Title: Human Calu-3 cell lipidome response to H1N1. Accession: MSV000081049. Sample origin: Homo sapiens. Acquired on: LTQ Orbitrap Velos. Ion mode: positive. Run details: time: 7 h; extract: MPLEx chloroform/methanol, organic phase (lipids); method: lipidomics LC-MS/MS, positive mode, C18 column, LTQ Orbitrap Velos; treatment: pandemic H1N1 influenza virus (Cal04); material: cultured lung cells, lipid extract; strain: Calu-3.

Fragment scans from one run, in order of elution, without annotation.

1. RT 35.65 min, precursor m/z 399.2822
```text
399.2823: 100
381.3093: 5
299.1578: 13
243.0957: 2
199.0700: 35
143.0085: 4
129.0529: 6
111.0427: 8
101.0949: 3
101.0586: 3
98.9831: 2
```

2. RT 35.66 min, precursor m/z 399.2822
```text
381.2950: 27
339.1904: 6
299.1418: 100
273.2210: 5
255.2202: 26
199.0549: 11
```

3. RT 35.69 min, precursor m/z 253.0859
```text
239.9155: 14
229.9203: 50
195.0331: 36
192.9994: 9
168.9817: 71
150.9538: 17
138.9912: 9
132.9612: 30
126.9353: 8
123.1149: 10
116.9665: 72
109.0996: 12
108.9252: 100
95.0842: 11
```

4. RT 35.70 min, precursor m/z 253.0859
```text
236.0192: 6
235.1002: 100
217.2063: 12
210.9825: 76
207.1625: 15
194.9787: 86
192.9059: 44
177.0898: 11
168.9789: 7
59.0414: 34
```

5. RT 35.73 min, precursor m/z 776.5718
```text
759.5663: 31
758.6060: 58
744.5553: 11
733.5187: 11
717.5529: 15
691.6095: 13
636.6202: 14
635.6112: 10
633.3417: 10
619.5616: 9
591.5917: 66
575.3112: 10
546.3175: 13
184.0469: 100
```

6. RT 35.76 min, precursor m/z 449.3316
```text
432.3153: 29
431.2724: 100
424.9262: 13
417.3678: 11
407.1604: 9
393.2223: 11
391.2565: 12
389.1262: 17
371.3691: 8
364.0099: 11
325.3936: 9
237.1076: 8
229.0557: 8
187.1884: 7
```

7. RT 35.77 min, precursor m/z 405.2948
```text
365.8939: 6
149.0212: 100
97.0749: 5
```

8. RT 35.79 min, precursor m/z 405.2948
```text
388.2871: 8
387.2411: 24
307.2445: 11
293.1282: 20
289.0492: 49
279.0719: 31
275.0446: 85
261.1264: 100
247.0910: 44
149.0699: 13
141.1351: 18
127.0450: 45
113.1365: 24
85.1095: 15
```

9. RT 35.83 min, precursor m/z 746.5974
```text
729.4819: 17
728.4941: 23
703.3712: 4
686.6273: 6
605.7006: 19
561.4990: 5
547.3313: 11
183.9784: 100
```

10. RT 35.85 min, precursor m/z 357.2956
```text
340.3242: 7
326.8491: 23
317.8551: 5
316.8538: 100
287.0029: 26
285.0061: 5
268.9914: 4
267.9641: 32
227.9218: 11
115.0375: 17
```

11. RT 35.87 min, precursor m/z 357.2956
```text
340.0528: 13
339.1404: 30
321.2220: 5
299.3292: 5
295.3080: 4
269.1569: 7
245.1666: 100
227.1586: 22
199.1091: 4
133.0769: 19
114.9538: 34
```

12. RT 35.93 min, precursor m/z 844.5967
```text
827.7418: 8
826.6162: 100
808.6620: 17
785.5764: 17
758.8956: 4
757.6327: 5
659.7473: 28
648.4474: 4
606.4033: 17
508.4856: 24
184.0658: 13
```

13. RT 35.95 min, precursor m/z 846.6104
```text
832.3107: 8
829.5197: 23
828.6378: 100
810.6024: 10
787.5017: 45
784.4033: 10
761.3007: 14
759.4424: 15
728.4382: 9
661.6869: 84
660.9958: 9
564.1973: 17
509.5123: 7
184.0981: 17
```

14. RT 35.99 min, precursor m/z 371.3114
```text
355.0232: 100
353.1226: 9
329.0044: 20
259.1043: 64
241.1314: 20
195.0219: 5
146.9939: 12
129.0303: 15
```

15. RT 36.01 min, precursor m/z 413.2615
```text
396.2664: 21
395.3382: 29
371.1420: 18
367.3256: 7
355.2098: 14
354.2459: 9
352.7790: 21
313.2434: 10
301.0866: 100
273.1934: 17
269.2396: 44
255.1139: 34
219.2037: 7
129.0156: 14
```

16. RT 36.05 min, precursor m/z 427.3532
```text
427.3486: 100
269.2075: 2
147.0625: 1
129.0529: 8
111.0426: 12
101.0584: 5
```

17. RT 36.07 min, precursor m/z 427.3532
```text
410.3196: 5
409.2867: 8
287.2045: 23
269.1947: 100
129.0618: 13
```

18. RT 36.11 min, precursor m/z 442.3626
```text
442.3669: 100
425.2934: 61
424.3491: 75
407.3978: 17
397.7103: 12
384.2995: 11
382.2881: 62
357.1552: 34
313.2046: 13
310.3857: 14
271.2271: 24
270.1956: 12
259.0363: 12
248.2079: 12
```

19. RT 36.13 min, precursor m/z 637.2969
```text
637.2950: 13
581.2343: 100
525.1721: 43
469.1109: 5
393.0808: 21
337.0192: 9
184.0707: 18
```

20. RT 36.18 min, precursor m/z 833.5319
```text
746.4706: 35
722.0308: 4
219.1712: 20
185.0745: 12
184.0705: 100
163.1098: 9
107.0480: 4
```

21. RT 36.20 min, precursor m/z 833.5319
```text
815.9923: 23
770.6030: 100
760.3335: 16
747.7982: 19
746.6350: 92
714.4724: 12
704.3688: 16
649.4553: 9
648.5469: 40
592.5334: 21
551.3379: 9
464.3325: 10
355.0421: 22
184.0278: 26
```

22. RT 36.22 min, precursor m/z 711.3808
```text
702.1948: 9
694.1604: 15
693.2784: 39
681.1124: 6
676.4452: 10
667.5708: 12
653.2994: 100
651.5079: 6
637.6418: 5
613.4590: 8
607.8634: 12
565.7159: 6
379.2033: 6
199.1015: 6
```

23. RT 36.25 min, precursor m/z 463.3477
```text
389.3363: 25
351.0331: 28
272.0120: 20
224.9750: 100
192.8628: 20
184.0705: 38
166.1805: 19
133.0308: 22
124.9980: 98
109.0982: 26
104.9140: 18
99.9459: 18
92.0003: 20
```

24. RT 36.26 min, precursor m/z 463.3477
```text
446.3094: 96
445.4473: 100
427.1712: 9
421.4468: 8
407.1497: 29
406.4953: 6
405.2388: 14
403.1323: 28
387.2230: 6
379.3612: 6
378.0357: 8
364.1587: 11
363.2260: 11
327.3627: 9
```

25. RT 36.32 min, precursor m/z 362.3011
```text
345.2635: 100
313.2512: 34
295.2345: 19
285.2479: 9
271.3383: 7
261.1605: 5
229.1337: 5
217.2101: 6
187.1246: 4
177.2150: 6
163.0765: 5
151.1399: 4
147.1349: 4
```

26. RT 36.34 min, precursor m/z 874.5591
```text
865.2295: 22
856.6619: 75
838.8193: 15
830.3168: 8
820.7612: 6
816.5912: 11
815.7424: 17
789.2705: 7
787.6273: 30
689.7316: 100
590.2233: 9
504.9034: 6
491.2513: 7
184.1156: 10
```

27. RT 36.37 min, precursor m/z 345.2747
```text
327.3141: 10
313.2504: 100
295.2437: 37
285.2602: 16
275.2065: 8
271.2110: 22
263.0898: 7
261.2155: 8
231.2473: 5
229.1439: 6
217.1593: 8
207.2457: 5
203.2262: 7
177.1119: 7
```

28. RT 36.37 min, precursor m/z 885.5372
```text
798.4904: 9
625.5160: 6
341.3027: 14
341.2435: 16
285.2171: 8
283.0148: 11
185.0749: 9
184.0706: 100
```

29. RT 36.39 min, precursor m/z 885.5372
```text
875.8329: 4
868.6949: 8
867.5112: 21
826.5420: 7
825.5508: 6
800.7942: 5
799.7809: 5
798.5663: 11
757.2660: 4
666.1224: 4
625.5585: 100
341.3973: 14
184.0463: 11
```

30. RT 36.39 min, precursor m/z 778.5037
```text
560.3015: 5
370.1692: 14
342.1377: 13
241.1530: 7
219.1715: 14
213.1205: 5
185.0742: 5
184.0706: 100
152.0045: 20
124.9979: 5
```

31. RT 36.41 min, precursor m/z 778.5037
```text
760.6310: 86
735.4429: 35
734.5255: 25
719.5846: 44
693.3667: 21
680.4772: 22
654.4746: 16
637.5615: 33
588.4818: 34
560.4119: 100
496.3968: 20
370.1751: 21
342.1015: 54
184.0519: 48
```

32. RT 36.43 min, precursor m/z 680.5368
```text
663.4406: 20
662.5432: 16
621.3490: 5
620.2645: 8
518.5688: 42
502.6024: 16
501.3447: 4
500.4948: 100
482.3152: 7
262.1988: 59
184.1309: 6
```

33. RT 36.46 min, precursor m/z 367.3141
```text
350.2131: 7
349.2255: 30
340.0640: 38
331.3693: 7
324.3521: 4
308.9890: 100
307.1054: 12
233.2526: 7
```

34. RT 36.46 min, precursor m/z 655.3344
```text
655.3323: 100
449.1685: 83
448.1663: 82
447.1630: 35
393.1071: 34
392.1049: 49
391.1018: 29
384.1959: 27
355.1884: 47
354.1862: 50
353.1826: 30
246.0936: 30
245.0903: 37
117.0085: 77
```

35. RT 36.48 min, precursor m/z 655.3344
```text
638.3120: 4
599.4311: 8
449.1820: 100
448.2043: 90
447.1645: 41
403.3392: 4
393.2139: 18
392.1035: 18
391.0750: 11
355.1925: 5
354.2537: 6
```

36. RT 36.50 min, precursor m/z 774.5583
```text
757.5428: 12
756.5107: 28
715.4994: 5
183.9762: 100
```

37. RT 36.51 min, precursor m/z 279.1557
```text
261.2168: 34
261.1590: 10
205.1933: 14
201.0439: 14
153.0891: 10
149.0213: 100
147.1178: 11
128.0024: 9
121.0994: 12
111.0785: 10
109.0997: 11
95.0839: 15
```

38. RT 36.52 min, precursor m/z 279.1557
```text
279.1597: 11
262.1351: 8
261.2055: 48
251.1653: 7
247.2062: 10
243.2237: 14
237.0400: 11
223.1333: 14
222.0999: 7
221.0451: 10
205.0713: 100
180.1671: 8
167.0300: 18
149.0305: 20
```

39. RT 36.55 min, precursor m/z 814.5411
```text
814.5483: 100
805.7900: 41
797.5876: 24
796.5739: 89
778.7549: 18
771.3701: 18
770.5834: 20
756.2897: 23
755.5172: 56
751.5697: 20
716.6581: 50
660.5375: 17
629.6899: 33
184.0223: 98
```

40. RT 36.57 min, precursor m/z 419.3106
```text
410.8911: 6
402.2945: 14
401.2942: 31
384.3536: 5
383.1207: 6
363.3006: 5
361.2492: 6
297.2676: 7
293.1252: 49
289.1017: 5
275.0026: 100
265.3048: 8
149.0706: 18
127.0642: 63
```

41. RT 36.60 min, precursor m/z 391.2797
```text
373.2683: 5
279.0903: 100
261.0054: 25
166.9659: 18
148.9436: 85
113.0663: 28
71.0718: 7
```

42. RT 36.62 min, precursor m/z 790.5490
```text
773.3407: 8
772.4122: 11
754.3392: 9
731.6123: 31
705.3125: 9
703.6478: 8
667.5728: 12
647.6560: 5
605.6698: 100
591.4111: 12
506.3944: 7
502.5175: 6
446.3282: 13
184.0891: 10
```

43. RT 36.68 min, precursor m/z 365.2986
```text
365.2980: 100
348.2356: 16
347.3636: 89
346.6832: 5
335.3922: 10
333.2709: 6
329.3979: 6
319.2860: 13
309.2652: 9
307.2846: 5
305.1779: 9
267.3146: 6
221.2633: 6
137.1269: 5
```

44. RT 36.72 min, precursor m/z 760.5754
```text
743.5771: 5
742.5763: 36
725.5312: 5
701.4554: 5
580.5588: 7
575.5206: 12
547.3610: 6
505.0397: 6
504.2174: 6
281.0617: 4
183.9887: 100
```

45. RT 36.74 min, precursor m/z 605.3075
```text
587.3412: 5
399.1008: 100
337.1436: 17
335.2151: 8
279.1301: 9
269.0628: 15
224.9997: 15
```

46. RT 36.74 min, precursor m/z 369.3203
```text
369.3197: 100
327.0734: 5
324.3216: 8
```

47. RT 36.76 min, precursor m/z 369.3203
```text
352.4105: 11
351.2987: 50
327.1501: 56
324.3266: 100
313.3307: 13
309.2509: 17
295.1809: 10
281.1887: 25
257.2251: 14
233.1562: 8
201.0769: 12
189.1742: 10
161.1125: 20
147.1429: 10
```

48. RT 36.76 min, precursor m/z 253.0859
```text
239.9158: 8
235.2013: 5
229.9200: 41
211.0276: 13
196.1676: 7
195.0331: 32
192.9998: 14
168.9815: 100
150.9539: 15
132.9612: 15
126.9352: 11
116.9664: 33
108.9250: 38
95.0844: 7
```

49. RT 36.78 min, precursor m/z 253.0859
```text
236.2229: 4
235.1814: 78
212.0078: 5
211.0476: 82
194.9303: 100
193.0024: 59
179.1181: 4
177.0064: 11
174.9648: 14
168.9224: 11
151.1073: 6
109.0637: 5
```

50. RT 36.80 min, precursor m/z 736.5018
```text
718.6022: 7
184.0017: 100
```

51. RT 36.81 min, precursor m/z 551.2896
```text
551.2892: 100
477.2534: 13
299.0115: 14
281.0010: 58
280.0002: 18
278.9830: 9
269.0011: 15
250.9907: 73
249.9901: 20
224.9755: 64
223.9747: 17
208.9807: 66
207.9809: 15
97.0999: 8
```

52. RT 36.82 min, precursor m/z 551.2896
```text
534.2888: 88
533.2548: 100
507.2820: 14
495.1958: 13
493.2690: 26
491.2622: 15
477.2187: 47
466.1186: 15
389.3265: 16
379.1590: 15
370.1738: 19
334.2065: 20
222.0775: 13
221.0696: 14
```

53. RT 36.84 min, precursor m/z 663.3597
```text
607.3829: 4
605.3058: 97
551.3196: 16
527.2938: 9
495.2577: 19
439.1942: 4
399.1440: 5
185.0741: 13
184.0705: 100
```

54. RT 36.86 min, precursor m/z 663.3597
```text
645.3543: 10
607.5500: 26
605.4629: 100
527.3797: 6
184.1279: 9
```

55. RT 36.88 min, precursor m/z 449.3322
```text
419.7765: 23
409.7812: 100
407.2945: 40
391.7614: 12
389.2953: 45
373.0409: 12
371.1935: 29
360.8909: 18
358.8971: 31
349.8115: 12
320.8514: 14
155.9796: 13
111.1160: 12
109.0745: 15
```

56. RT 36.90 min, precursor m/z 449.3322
```text
440.7903: 9
432.4399: 29
431.4622: 100
403.6818: 14
393.0769: 10
389.2573: 57
371.4395: 9
363.4334: 7
315.3834: 18
313.2303: 7
255.1337: 17
225.2409: 7
197.1362: 7
109.1173: 19
```

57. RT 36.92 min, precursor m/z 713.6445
```text
697.1735: 28
696.4747: 100
695.3763: 50
677.5745: 23
671.2772: 35
670.4158: 23
667.5392: 24
655.6366: 53
654.4341: 34
628.4779: 47
615.5682: 24
369.0404: 86
368.1726: 24
191.1052: 29
```

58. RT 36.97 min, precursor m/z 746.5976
```text
729.6519: 12
728.7418: 14
687.6929: 4
686.2853: 5
605.5691: 18
561.6445: 5
547.4586: 7
473.3170: 4
184.0178: 100
```

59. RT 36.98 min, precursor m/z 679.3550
```text
621.2996: 11
528.0707: 6
438.9319: 6
295.9556: 7
275.0439: 7
189.1087: 6
187.8892: 6
185.0756: 7
184.0706: 100
153.9989: 6
143.1016: 6
133.0847: 14
128.9503: 8
115.9654: 6
```

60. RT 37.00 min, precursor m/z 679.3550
```text
662.4352: 100
661.5479: 77
660.5156: 15
621.3605: 55
619.6545: 10
618.7507: 18
606.4998: 10
594.2704: 17
582.4152: 9
581.6281: 9
573.3843: 8
549.6642: 9
194.9363: 8
183.9981: 24
```

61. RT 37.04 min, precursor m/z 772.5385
```text
754.5260: 67
729.0746: 4
714.3494: 10
713.3868: 23
707.0918: 9
554.1019: 4
532.3906: 5
396.3431: 6
183.9800: 100
```

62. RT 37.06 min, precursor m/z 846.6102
```text
829.5629: 7
828.6537: 95
814.8497: 8
810.7430: 13
802.6002: 8
788.1931: 8
787.5143: 73
759.6384: 13
745.7726: 6
661.6567: 100
648.5338: 5
564.3923: 5
563.0450: 6
183.9898: 7
```

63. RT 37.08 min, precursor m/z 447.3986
```text
431.1104: 11
430.1372: 4
429.3233: 15
391.0959: 11
389.3266: 13
371.3677: 15
313.2530: 100
312.3665: 4
307.2083: 8
289.0862: 8
255.3179: 46
175.0377: 8
141.0768: 15
117.1171: 7
```

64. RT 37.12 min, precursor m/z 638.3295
```text
621.2998: 25
582.2377: 100
581.2359: 13
526.1760: 31
525.1744: 9
394.0849: 8
393.0814: 11
339.3190: 5
337.0166: 4
184.0709: 5
```

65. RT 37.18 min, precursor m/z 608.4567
```text
591.4678: 16
590.3970: 11
184.0456: 100
```

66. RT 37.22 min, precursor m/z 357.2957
```text
326.8493: 21
316.8537: 100
287.0028: 21
285.0050: 5
267.9638: 31
237.9176: 4
227.9222: 11
115.0374: 24
```

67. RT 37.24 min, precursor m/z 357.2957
```text
340.1728: 7
339.1763: 31
325.2341: 4
322.0223: 5
321.1686: 6
315.0668: 7
312.0912: 5
297.0733: 4
283.2393: 4
245.0769: 100
227.0690: 11
132.9537: 24
115.0944: 29
113.0792: 14
```

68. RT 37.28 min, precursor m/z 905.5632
```text
905.5548: 100
887.5946: 58
861.8242: 24
848.5624: 28
847.4866: 33
846.7036: 70
845.6830: 45
820.5773: 44
819.5536: 35
818.5557: 32
645.5328: 64
641.7508: 25
521.3088: 25
503.1556: 46
```

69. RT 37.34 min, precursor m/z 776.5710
```text
759.4636: 24
758.5577: 80
744.8445: 7
717.6710: 7
691.3879: 9
653.5881: 15
652.5461: 7
591.5261: 44
576.5033: 7
508.1893: 7
491.2928: 7
185.0051: 9
183.9775: 100
166.1727: 11
```

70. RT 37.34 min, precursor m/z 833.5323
```text
746.4714: 16
463.2105: 4
462.1957: 4
461.1888: 4
219.1710: 19
185.0746: 13
184.0706: 100
124.9981: 5
124.9355: 5
```

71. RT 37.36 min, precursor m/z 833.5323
```text
824.6187: 9
816.5792: 10
815.7825: 52
797.5581: 22
774.6232: 26
773.4126: 14
770.5344: 13
747.3700: 17
746.5398: 100
592.2439: 12
552.4962: 23
504.1700: 15
463.2254: 10
354.9973: 21
```

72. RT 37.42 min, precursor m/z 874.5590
```text
857.4948: 14
856.6702: 66
831.4323: 6
816.8540: 6
815.7014: 30
789.4747: 13
788.6949: 10
787.5792: 28
754.7122: 10
689.7189: 100
688.6611: 6
590.2307: 8
587.5066: 7
286.9751: 8
```

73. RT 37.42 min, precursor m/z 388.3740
```text
356.1876: 12
296.3270: 100
197.0918: 13
177.1097: 15
153.0228: 13
133.0843: 62
130.0159: 13
104.0581: 11
96.9960: 15
95.0842: 14
91.0531: 58
```

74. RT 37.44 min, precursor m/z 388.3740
```text
388.3715: 35
371.3770: 100
370.3370: 12
```

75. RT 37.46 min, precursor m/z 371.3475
```text
355.0755: 100
353.1328: 11
329.0048: 22
279.2550: 5
259.1342: 69
241.0881: 21
195.0308: 7
146.9857: 14
128.9374: 17
125.0766: 5
111.0296: 7
```

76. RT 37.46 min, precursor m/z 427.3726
```text
324.3272: 4
269.2067: 6
147.0630: 9
129.0529: 75
111.0426: 100
101.0584: 50
```

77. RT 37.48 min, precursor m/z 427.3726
```text
409.3342: 9
287.1332: 24
269.1454: 100
128.9322: 13
```

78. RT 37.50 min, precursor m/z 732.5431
```text
715.5032: 22
714.6360: 30
714.0093: 7
676.4888: 4
674.5709: 4
672.3331: 6
647.0518: 7
591.4816: 7
573.5618: 7
547.3828: 7
447.4015: 4
184.0595: 100
```

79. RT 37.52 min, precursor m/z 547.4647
```text
538.8090: 19
536.6116: 11
530.3910: 100
529.4374: 95
489.1595: 21
487.4461: 16
473.4476: 12
463.1299: 14
459.8924: 13
450.9393: 12
319.2507: 12
265.2211: 11
237.2700: 15
211.1264: 12
```

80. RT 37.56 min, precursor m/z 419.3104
```text
167.0318: 6
149.0213: 100
```

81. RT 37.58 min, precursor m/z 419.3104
```text
401.1762: 5
293.1271: 79
279.0860: 9
275.0522: 100
261.0851: 5
166.9777: 6
148.9692: 9
127.0681: 64
```

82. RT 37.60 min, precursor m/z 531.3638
```text
520.4327: 34
514.4845: 57
513.3086: 100
496.5904: 32
495.0594: 34
489.0211: 37
487.8630: 27
473.3815: 29
472.3290: 26
471.3336: 63
469.1132: 32
446.9789: 30
385.2998: 29
344.2765: 29
```

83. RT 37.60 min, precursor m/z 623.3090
```text
623.3083: 100
567.2463: 1
511.1845: 1
435.1536: 13
434.1511: 12
433.1480: 5
379.0915: 1
378.0897: 2
377.0863: 1
296.1089: 1
295.1058: 1
244.9941: 1
148.1183: 1
147.1148: 2
```

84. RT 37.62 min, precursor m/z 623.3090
```text
567.2898: 100
566.2990: 25
511.2299: 34
510.2589: 17
435.1591: 31
434.1524: 23
433.1679: 7
337.2143: 7
336.2632: 7
273.2536: 6
272.2050: 7
271.1437: 4
242.1992: 5
241.1807: 5
```

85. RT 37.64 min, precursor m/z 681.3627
```text
672.6626: 30
664.3998: 86
663.3278: 75
654.7681: 33
623.3792: 19
622.4554: 25
621.4284: 100
595.9854: 19
546.5326: 18
536.5112: 18
517.4297: 18
489.2213: 19
397.3416: 19
183.9640: 59
```

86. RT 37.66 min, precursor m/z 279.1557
```text
261.0063: 10
251.0326: 12
243.9824: 6
223.0041: 100
214.8378: 33
181.1607: 13
167.1771: 41
159.1598: 45
137.1063: 15
119.0693: 6
117.0347: 5
```

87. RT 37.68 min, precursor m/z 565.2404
```text
565.2393: 31
509.1778: 87
453.1167: 64
397.0547: 17
377.0863: 17
335.1726: 18
297.1213: 12
279.1107: 76
271.2019: 48
241.0593: 13
223.0487: 100
215.1400: 43
213.1607: 10
159.0783: 18
```

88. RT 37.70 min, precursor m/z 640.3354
```text
623.3569: 100
622.6554: 13
584.2379: 13
583.4963: 5
```

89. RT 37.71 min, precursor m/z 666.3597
```text
621.3015: 100
565.2403: 4
509.1780: 54
453.1167: 29
433.1484: 40
397.0545: 6
377.0866: 7
335.1730: 8
279.1107: 28
271.2019: 14
244.9942: 5
223.0488: 31
215.1400: 10
147.1148: 8
```

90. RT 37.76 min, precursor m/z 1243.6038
```text
1198.4657: 4
623.3361: 47
622.3851: 100
621.4384: 59
```

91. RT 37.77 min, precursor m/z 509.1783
```text
509.1786: 8
453.1175: 21
397.0553: 13
297.1216: 10
279.1111: 15
241.0594: 17
223.0491: 100
205.0388: 4
175.0132: 5
159.0785: 4
143.0838: 5
```
